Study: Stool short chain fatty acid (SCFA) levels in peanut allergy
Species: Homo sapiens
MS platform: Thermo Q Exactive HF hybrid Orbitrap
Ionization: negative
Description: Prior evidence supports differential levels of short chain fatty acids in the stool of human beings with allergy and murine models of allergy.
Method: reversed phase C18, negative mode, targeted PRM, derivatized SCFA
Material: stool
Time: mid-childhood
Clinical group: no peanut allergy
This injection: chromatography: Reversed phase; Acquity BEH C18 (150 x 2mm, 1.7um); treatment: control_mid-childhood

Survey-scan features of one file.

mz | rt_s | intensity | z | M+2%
365.8899 | 433 | 8.4e3 | - | -
243.0106 | 433 | 6.7e3 | - | -
377.8444 | 433 | 6.0e3 | - | -
194.9664 | 433 | 5.1e3 | - | -
174.9968 | 433 | 2.3e4 | - | -
181.0161 | 433 | 1.1e4 | - | -
261.8928 | 433 | 9.3e3 | - | -
193.0502 | 433 | 1.1e4 | - | -
180.8127 | 433 | 7.8e3 | - | -
207.9844 | 433 | 6.8e3 | - | -
168.0297 | 433 | 5.6e3 | - | -
215.0097 | 433 | 2.6e4 | - | -
482.8782 | 433 | 5.4e3 | - | -
237.9562 | 434 | 5.8e3 | - | -
317.0896 | 434 | 5.3e3 | - | -
346.0454 | 434 | 9.4e3 | - | -
363.8764 | 434 | 5.5e3 | - | -
310.0686 | 435 | 2.2e4 | - | -
174.9136 | 435 | 2.0e4 | - | -
236.0678 | 435 | 1.8e4 | - | -
316.8750 | 435 | 9.9e3 | - | -
373.0644 | 435 | 6.5e3 | - | -
300.9196 | 435 | 6.2e3 | - | -
192.9707 | 435 | 6.3e3 | - | -
296.1447 | 435 | 1.0e4 | - | -
174.9153 | 435 | 1.9e4 | - | -
235.8631 | 435 | 1.3e4 | - | -
378.2155 | 435 | 6.6e3 | - | -
167.0707 | 436 | 5.4e3 | - | -
168.0020 | 436 | 1.5e4 | - | -
199.8992 | 436 | 1.2e4 | - | -
293.1261 | 436 | 1.2e4 | - | -
219.8626 | 436 | 5.9e3 | - | -
174.9967 | 436 | 2.3e4 | - | -
334.8811 | 436 | 7.5e3 | - | -
278.9714 | 436 | 6.0e3 | - | -
181.0159 | 437 | 1.1e4 | - | -
172.8674 | 437 | 8.6e3 | - | -
151.0393 | 437 | 1.7e4 | - | -
214.1447 | 437 | 8.4e3 | - | -
181.9264 | 437 | 6.0e3 | - | -
186.9335 | 437 | 5.4e3 | - | -
182.0645 | 437 | 1.6e4 | - | -
318.9527 | 437 | 6.9e3 | - | -
158.0145 | 437 | 5.3e3 | - | -
400.9727 | 438 | 8.1e3 | - | -
390.9441 | 438 | 6.5e3 | - | -
295.9058 | 438 | 6.4e3 | - | -
298.8749 | 438 | 5.4e3 | - | -
174.9141 | 438 | 2.2e4 | - | -
166.9073 | 438 | 1.9e4 | - | -
180.8121 | 438 | 8.7e3 | - | -
189.0165 | 438 | 5.5e3 | - | -
235.8614 | 438 | 1.5e4 | - | -
350.1113 | 438 | 1.2e4 | - | -
369.9224 | 438 | 5.4e3 | - | -
267.0759 | 438 | 8.7e3 | - | -
478.9891 | 438 | 6.9e3 | - | -
159.8932 | 438 | 5.5e3 | - | -
255.8224 | 438 | 5.5e3 | - | -
196.0248 | 438 | 5.1e3 | - | -
334.0663 | 439 | 2.2e4 | - | -
310.1574 | 439 | 2.0e4 | - | -
362.9694 | 439 | 1.4e4 | - | -
364.9672 | 439 | 9.4e3 | - | -
302.0400 | 439 | 9.2e3 | - | -
226.9276 | 439 | 8.2e3 | - | -
363.9776 | 439 | 7.8e3 | - | -
365.9753 | 439 | 7.1e3 | - | -
323.9098 | 439 | 6.6e3 | - | -
411.0018 | 439 | 6.5e3 | - | -
489.8719 | 439 | 6.2e3 | - | -
384.8631 | 439 | 5.9e3 | - | -
290.9716 | 439 | 5.6e3 | - | -
179.0458 | 439 | 2.0e4 | - | -
380.0719 | 439 | 1.8e4 | - | -
242.8762 | 439 | 5.9e3 | - | -
333.8953 | 439 | 8.1e3 | - | -
296.0213 | 440 | 3.0e4 | - | -
323.0404 | 440 | 2.6e4 | - | -
174.9154 | 440 | 2.1e4 | - | -
395.9092 | 440 | 1.4e4 | - | -
235.8633 | 440 | 1.4e4 | - | -
298.0185 | 440 | 9.7e3 | - | -
438.8747 | 440 | 7.3e3 | - | -
152.9247 | 440 | 5.9e3 | - | -
177.9517 | 440 | 5.9e3 | - | -
420.2151 | 440 | 1.9e4 | - | -
300.0744 | 440 | 1.3e4 | - | -
373.1009 | 440 | 9.0e3 | - | -
365.8899 | 440 | 8.3e3 | - | -
483.2107 | 440 | 8.0e3 | - | -
209.9189 | 440 | 6.2e3 | - | -
178.9936 | 440 | 5.4e3 | - | -
278.0787 | 440 | 1.2e4 | - | -
203.1478 | 440 | 1.0e4 | - | -
377.8445 | 440 | 5.7e3 | - | -
199.0585 | 441 | 6.5e3 | - | -
210.9299 | 441 | 5.4e3 | - | -
411.8820 | 441 | 5.3e3 | - | -
261.0417 | 441 | 5.1e3 | - | -
311.1084 | 441 | 7.0e3 | - | -
243.1239 | 441 | 5.4e3 | - | -
301.9187 | 441 | 2.6e4 | - | -
199.8993 | 441 | 1.1e4 | - | -
339.9106 | 441 | 7.3e3 | - | -
220.9129 | 441 | 5.8e3 | - | -
194.9664 | 441 | 5.2e3 | - | -
174.9966 | 441 | 2.4e4 | - | -
235.9905 | 441 | 1.6e4 | - | -
181.0159 | 441 | 1.1e4 | - | -
401.9262 | 441 | 1.1e4 | - | -
207.9843 | 441 | 7.1e3 | - | -
237.8977 | 441 | 6.4e3 | - | -
315.8643 | 442 | 5.6e3 | - | -
362.1730 | 442 | 8.9e3 | - | -
475.8606 | 442 | 6.8e3 | - | -
214.9485 | 442 | 6.6e3 | - | -
340.0226 | 442 | 1.2e4 | - | -
482.8127 | 442 | 5.2e3 | - | -
415.8674 | 443 | 7.7e3 | - | -
376.9044 | 443 | 7.3e3 | - | -
356.9414 | 443 | 6.3e3 | - | -
364.1327 | 443 | 1.5e4 | - | -
362.9416 | 443 | 6.9e3 | - | -
297.1419 | 443 | 5.3e3 | - | -
471.1379 | 443 | 7.1e3 | - | -
183.9127 | 443 | 6.5e3 | - | -
287.9132 | 443 | 5.9e3 | - | -
392.0971 | 443 | 5.2e3 | - | -
410.1381 | 444 | 1.4e4 | - | -
180.8130 | 444 | 7.3e3 | - | -
265.9110 | 444 | 6.4e3 | - | -
272.9446 | 444 | 5.7e3 | - | -
370.8873 | 444 | 1.3e4 | - | -
360.1441 | 444 | 1.1e4 | - | -
168.9055 | 444 | 8.5e3 | - | -
230.7664 | 444 | 8.4e3 | - | -
222.8859 | 444 | 8.2e3 | - | -
193.0503 | 444 | 6.0e3 | - | -
233.0682 | 444 | 1.9e4 | - | -
301.9347 | 444 | 8.7e3 | - | -
156.8946 | 444 | 6.5e3 | - | -
171.0195 | 444 | 5.8e3 | - | -
184.9183 | 444 | 1.9e4 | - | -
196.9216 | 444 | 8.3e3 | - | -
279.0739 | 444 | 8.1e3 | - | -
210.9293 | 444 | 5.7e3 | - | -
235.8615 | 445 | 1.5e4 | - | -
234.9343 | 445 | 8.9e3 | - | -
250.8844 | 445 | 6.2e3 | - | -
264.0631 | 445 | 1.8e4 | - | -
407.8727 | 445 | 1.0e4 | - | -
356.1219 | 445 | 7.2e3 | - | -
327.0588 | 445 | 6.9e3 | - | -
295.8822 | 446 | 7.0e3 | - | -
190.8880 | 446 | 6.5e3 | - | -
278.9715 | 446 | 6.1e3 | - | -
411.8556 | 446 | 6.0e3 | - | -
469.9139 | 446 | 5.9e3 | - | -
398.8873 | 446 | 5.3e3 | - | -
163.0394 | 446 | 5.7e3 | - | -
325.9070 | 446 | 5.5e3 | - | -
392.8471 | 446 | 5.2e3 | - | -
226.8998 | 446 | 5.1e3 | - | -
345.8648 | 446 | 5.8e3 | - | -
174.9142 | 446 | 2.3e4 | - | -
339.8851 | 446 | 1.2e4 | - | -
265.8513 | 446 | 1.1e4 | - | -
339.9109 | 446 | 7.5e3 | - | -
250.8878 | 446 | 7.3e3 | - | -
342.8254 | 446 | 6.8e3 | - | -
379.0763 | 446 | 6.1e3 | - | -
242.8762 | 446 | 5.7e3 | - | -
270.0736 | 446 | 5.3e3 | - | -
350.8589 | 447 | 9.3e3 | - | -
262.0418 | 447 | 6.6e3 | - | -
260.0447 | 447 | 2.4e4 | - | -
287.0638 | 447 | 1.7e4 | - | -
328.1170 | 447 | 8.4e3 | - | -
475.8606 | 447 | 6.6e3 | - | -
288.9150 | 447 | 6.2e3 | - | -
231.9556 | 447 | 6.0e3 | - | -
170.8703 | 447 | 1.2e4 | - | -
247.9627 | 447 | 7.8e3 | - | -
325.0981 | 448 | 2.4e4 | - | -
178.0253 | 448 | 2.1e4 | - | -
235.8636 | 448 | 1.0e4 | - | -
180.9306 | 448 | 7.6e3 | - | -
489.8304 | 448 | 7.3e3 | - | -
284.9324 | 448 | 5.6e3 | - | -
174.9967 | 448 | 2.4e4 | - | -
235.9906 | 448 | 1.6e4 | - | -
272.9546 | 448 | 7.7e3 | - | -
243.0111 | 448 | 6.4e3 | - | -
207.9845 | 448 | 6.2e3 | - | -
368.8903 | 448 | 3.0e4 | - | -
199.0973 | 448 | 6.6e3 | - | -
376.1634 | 448 | 6.3e3 | - | -
305.9181 | 449 | 1.5e4 | - | -
181.0160 | 449 | 1.2e4 | - | -
328.0615 | 449 | 8.0e3 | - | -
301.0311 | 449 | 6.5e3 | - | -
227.9668 | 449 | 5.2e3 | - | -
356.8312 | 449 | 1.3e4 | - | -
158.0145 | 449 | 5.9e3 | - | -
197.0428 | 449 | 5.1e3 | - | -
330.8997 | 450 | 1.2e4 | - | -
267.8483 | 450 | 7.4e3 | - | -
389.1802 | 450 | 9.9e3 | - | -
294.9852 | 450 | 9.2e3 | - | -
174.9144 | 451 | 2.3e4 | - | -
180.9294 | 451 | 1.2e4 | - | -
179.0345 | 451 | 9.0e3 | - | -
169.0864 | 451 | 5.5e3 | - | -
369.8614 | 451 | 1.3e4 | - | -
320.9042 | 451 | 1.2e4 | - | -
392.8471 | 451 | 7.4e3 | - | -
201.1130 | 451 | 5.5e3 | - | -
316.9067 | 451 | 5.4e3 | - | -
282.8802 | 451 | 5.3e3 | - | -
187.8884 | 451 | 5.1e3 | - | -
294.9846 | 451 | 7.4e3 | - | -
322.0605 | 451 | 2.9e4 | 1 | 35
215.0097 | 451 | 2.3e4 | - | -
199.8991 | 451 | 1.1e4 | - | -
477.0122 | 451 | 8.6e3 | - | -
226.9001 | 451 | 5.3e3 | - | -
400.0769 | 452 | 1.7e4 | - | -
422.0593 | 452 | 7.6e3 | - | -
370.1164 | 452 | 7.6e3 | - | -
156.8946 | 452 | 6.1e3 | - | -
254.9418 | 452 | 5.7e3 | - | -
456.9549 | 452 | 5.6e3 | - | -
210.9297 | 452 | 5.6e3 | - | -
167.0707 | 452 | 5.2e3 | - | -
287.0807 | 452 | 5.2e3 | - | -
332.0895 | 452 | 1.1e4 | - | -
199.8982 | 452 | 1.2e4 | - | -
294.0738 | 452 | 1.1e4 | - | -
259.9196 | 452 | 6.4e3 | - | -
162.9818 | 453 | 6.0e3 | - | -
196.0248 | 453 | 1.3e4 | - | -
203.1478 | 453 | 1.5e4 | - | -
345.8648 | 453 | 5.2e3 | - | -
183.9127 | 454 | 6.2e3 | - | -
234.1582 | 454 | 7.7e3 | - | -
154.9275 | 454 | 5.4e3 | - | -
366.8880 | 454 | 6.9e3 | - | -
159.8861 | 455 | 1.1e4 | - | -
420.8604 | 455 | 6.6e3 | - | -
290.9496 | 455 | 6.1e3 | - | -
410.8133 | 455 | 5.1e3 | - | -
376.1683 | 455 | 7.0e3 | - | -
168.9054 | 455 | 5.8e3 | - | -
180.9121 | 455 | 5.5e3 | - | -
400.9100 | 455 | 5.4e3 | - | -
179.9807 | 455 | 5.3e3 | - | -
396.1321 | 455 | 7.3e3 | - | -
228.9941 | 455 | 1.9e4 | - | -
205.0117 | 455 | 8.9e3 | - | -
294.9824 | 455 | 7.2e3 | - | -
318.9527 | 456 | 6.5e3 | - | -
272.9446 | 456 | 5.8e3 | - | -
209.0793 | 456 | 5.1e3 | - | -
369.9224 | 456 | 5.2e3 | - | -
235.8637 | 456 | 8.7e3 | - | -
263.8897 | 456 | 6.4e3 | - | -
377.8445 | 456 | 5.5e3 | - | -
240.0450 | 457 | 2.1e4 | - | -
235.9909 | 457 | 1.6e4 | - | -
269.0976 | 457 | 1.3e4 | - | -
266.0787 | 457 | 1.1e4 | - | -
243.0109 | 457 | 6.2e3 | - | -
185.0427 | 457 | 5.1e3 | - | -
174.9969 | 457 | 2.2e4 | - | -
207.9844 | 457 | 6.1e3 | - | -
181.0161 | 457 | 1.0e4 | - | -
456.8798 | 457 | 5.8e3 | - | -
492.8065 | 457 | 5.2e3 | - | -
347.1506 | 457 | 2.2e4 | 1 | -
215.0098 | 458 | 2.3e4 | - | -
231.9556 | 458 | 6.3e3 | - | -
348.8598 | 458 | 6.3e3 | - | -
227.9668 | 458 | 6.1e3 | - | -
418.8467 | 458 | 6.0e3 | - | -
257.8195 | 458 | 5.7e3 | - | -
308.9075 | 458 | 5.2e3 | - | -
385.9397 | 458 | 8.5e3 | - | -
298.8749 | 458 | 5.5e3 | - | -
177.9517 | 458 | 5.4e3 | - | -
288.9370 | 459 | 9.5e3 | - | -
219.9312 | 459 | 8.8e3 | - | -
339.9121 | 459 | 8.5e3 | - | -
242.8764 | 459 | 6.2e3 | - | -
152.9247 | 459 | 7.2e3 | - | -
283.9298 | 459 | 7.1e3 | - | -
199.0973 | 459 | 6.0e3 | - | -
174.9975 | 460 | 2.1e4 | - | -
181.0168 | 460 | 1.0e4 | - | -
214.9485 | 460 | 5.5e3 | - | -
296.1447 | 460 | 5.1e3 | - | -
217.8655 | 460 | 2.8e4 | - | -
469.9138 | 460 | 5.4e3 | - | -
362.9416 | 461 | 5.9e3 | - | -
325.9069 | 461 | 6.1e3 | - | -
289.0935 | 461 | 8.0e3 | - | -
354.8963 | 461 | 6.4e3 | - | -
158.0145 | 461 | 5.6e3 | - | -
232.7641 | 462 | 6.3e3 | - | -
165.9305 | 462 | 5.2e3 | - | -
174.9144 | 462 | 2.2e4 | - | -
168.9055 | 463 | 6.3e3 | - | -
230.8871 | 463 | 1.7e4 | - | -
326.8550 | 463 | 6.3e3 | - | -
171.1021 | 464 | 1.8e4 | - | -
322.0686 | 464 | 8.0e3 | - | -
343.8941 | 464 | 6.0e3 | - | -
223.0284 | 464 | 6.8e3 | - | -
423.8435 | 464 | 6.2e3 | - | -
287.0449 | 464 | 1.0e4 | - | -
241.0390 | 464 | 8.0e3 | - | -
191.1074 | 464 | 8.0e3 | - | -
230.9863 | 464 | 5.1e3 | - | -
235.9913 | 464 | 1.4e4 | - | -
398.8873 | 464 | 7.0e3 | - | -
256.0498 | 464 | 5.3e3 | - | -
215.0098 | 465 | 2.9e4 | - | -
182.9881 | 465 | 2.2e4 | - | -
160.8413 | 465 | 1.4e4 | - | -
256.9210 | 465 | 1.1e4 | - | -
283.0689 | 465 | 9.9e3 | - | -
363.8765 | 465 | 6.0e3 | - | -
376.1635 | 465 | 8.0e3 | - | -
185.9684 | 465 | 7.7e3 | - | -
339.9102 | 466 | 7.2e3 | - | -
333.9140 | 466 | 6.2e3 | - | -
254.9418 | 466 | 5.1e3 | - | -
157.0863 | 466 | 8.3e3 | - | -
174.9964 | 467 | 2.1e4 | - | -
235.9898 | 467 | 1.4e4 | - | -
181.0157 | 467 | 9.9e3 | - | -
294.9825 | 467 | 9.3e3 | - | -
207.9843 | 467 | 6.1e3 | - | -
354.8961 | 467 | 6.1e3 | - | -
156.8946 | 467 | 6.0e3 | - | -
243.0103 | 467 | 6.0e3 | - | -
214.1074 | 467 | 5.3e3 | - | -
300.9196 | 467 | 6.0e3 | - | -
155.0706 | 467 | 5.8e3 | - | -
237.9077 | 467 | 5.6e3 | - | -
272.0682 | 468 | 6.0e3 | - | -
325.8627 | 468 | 8.1e3 | - | -
276.9225 | 468 | 6.5e3 | - | -
384.8631 | 468 | 5.7e3 | - | -
339.9123 | 468 | 8.9e3 | - | -
365.1783 | 469 | 1.6e4 | - | -
347.0673 | 469 | 1.3e4 | - | -
308.9075 | 469 | 7.7e3 | - | -
352.0592 | 469 | 7.4e3 | - | -
171.0195 | 469 | 6.8e3 | - | -
295.9058 | 469 | 6.4e3 | - | -
209.9188 | 469 | 6.3e3 | - | -
186.9336 | 469 | 5.7e3 | - | -
231.9556 | 469 | 5.3e3 | - | -
370.1700 | 469 | 6.2e3 | - | -
442.8948 | 469 | 1.2e4 | - | -
187.8732 | 469 | 7.1e3 | - | -
168.9055 | 469 | 6.6e3 | - | -
235.8611 | 469 | 1.5e4 | - | -
288.0764 | 469 | 6.4e3 | - | -
320.0482 | 469 | 5.3e3 | - | -
315.0953 | 470 | 1.6e4 | - | -
338.1595 | 470 | 6.8e3 | - | -
278.9715 | 470 | 5.6e3 | - | -
301.1763 | 470 | 1.4e4 | - | -
320.0870 | 470 | 1.1e4 | - | -
189.1129 | 470 | 1.0e4 | - | -
257.8195 | 470 | 5.2e3 | - | -
321.1209 | 471 | 1.1e4 | - | -
355.8559 | 471 | 8.3e3 | - | -
256.9374 | 471 | 5.9e3 | - | -
429.1728 | 471 | 1.3e4 | - | -
426.1543 | 471 | 9.1e3 | - | -
290.9496 | 471 | 5.3e3 | - | -
356.1181 | 471 | 9.4e3 | - | -
423.8438 | 472 | 5.4e3 | - | -
224.9134 | 472 | 9.2e3 | - | -
323.9387 | 472 | 6.1e3 | - | -
348.8598 | 472 | 5.6e3 | - | -
400.9101 | 472 | 5.2e3 | - | -
313.0988 | 472 | 2.3e4 | - | -
277.9146 | 472 | 1.6e4 | - | -
343.0902 | 472 | 1.2e4 | - | -
396.8918 | 472 | 1.2e4 | - | -
384.1058 | 472 | 1.2e4 | - | -
363.8893 | 472 | 5.4e3 | - | -
314.0824 | 472 | 5.3e3 | - | -
180.9122 | 472 | 5.2e3 | - | -
360.0880 | 472 | 5.9e3 | - | -
